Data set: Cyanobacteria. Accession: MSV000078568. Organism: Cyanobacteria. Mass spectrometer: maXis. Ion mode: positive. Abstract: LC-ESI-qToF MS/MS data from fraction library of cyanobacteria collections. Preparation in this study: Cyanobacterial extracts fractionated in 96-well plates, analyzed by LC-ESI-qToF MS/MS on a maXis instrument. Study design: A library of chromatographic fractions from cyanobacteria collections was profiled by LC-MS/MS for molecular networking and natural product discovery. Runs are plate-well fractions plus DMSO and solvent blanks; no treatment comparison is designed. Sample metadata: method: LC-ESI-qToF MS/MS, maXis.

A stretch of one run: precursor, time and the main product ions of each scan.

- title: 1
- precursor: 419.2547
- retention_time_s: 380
# Peak m/z,Height
191.115,607
214.127,683
231.096,657
237.899,607
293.134,885
294.152,619
295.149,657
319.224,999
337.229,657
338.239,619
END

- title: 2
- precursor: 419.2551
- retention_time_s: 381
# Peak m/z,Height
86.880,573
197.098,674
207.069,662
207.096,606
229.073,573
275.115,561
294.343,696
319.218,999
320.225,561
338.247,696
END

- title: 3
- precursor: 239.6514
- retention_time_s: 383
# Peak m/z,Height
100.052,575
157.092,626
162.074,596
167.051,616
197.106,555
204.119,555
211.065,676
211.127,545
218.134,908
225.144,999
END

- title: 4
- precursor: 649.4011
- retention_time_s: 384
# Peak m/z,Height
207.098,209
235.131,200
331.224,171
332.223,186
336.185,108
337.235,999
338.239,337
353.194,111
363.156,114
507.301,125
END

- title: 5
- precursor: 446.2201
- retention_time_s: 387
# Peak m/z,Height
124.005,999
142.155,779
153.048,762
260.143,830
279.196,796
319.218,779
327.151,898
375.116,796
383.151,982
420.012,830
END

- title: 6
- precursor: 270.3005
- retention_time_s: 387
# Peak m/z,Height
152.119,863
156.141,880
158.186,863
163.821,931
171.120,762
182.004,779
185.947,829
223.206,999
249.245,762
251.241,846
END

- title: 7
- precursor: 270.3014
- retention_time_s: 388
# Peak m/z,Height
127.079,688
129.027,720
156.031,737
193.118,737
212.010,737
213.135,786
214.130,753
222.052,770
244.009,753
254.104,999
END

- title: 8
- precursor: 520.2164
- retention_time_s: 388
# Peak m/z,Height
209.010,670
217.932,544
261.145,658
270.151,569
276.122,582
387.189,544
424.243,556
443.120,582
485.333,569
518.372,999
END

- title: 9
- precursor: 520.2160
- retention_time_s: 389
# Peak m/z,Height
150.128,467
207.105,401
258.141,393
309.135,434
381.148,442
394.008,442
436.170,524
480.893,401
517.372,999
518.380,598
END

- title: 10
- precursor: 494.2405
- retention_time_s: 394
# Peak m/z,Height
208.071,472
216.105,463
275.138,500
276.136,527
296.042,472
368.143,454
410.665,445
440.953,463
442.195,509
450.190,999
END

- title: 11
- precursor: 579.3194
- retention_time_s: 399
# Peak m/z,Height
159.078,602
211.144,674
238.873,638
269.138,999
293.146,759
302.095,722
303.154,698
311.237,747
384.906,650
576.412,988
END

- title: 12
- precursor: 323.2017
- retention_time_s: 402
# Peak m/z,Height
148.085,194
149.094,999
179.104,280
180.110,353
193.087,177
235.131,173
249.146,713
305.207,391
321.189,136
321.235,143
END
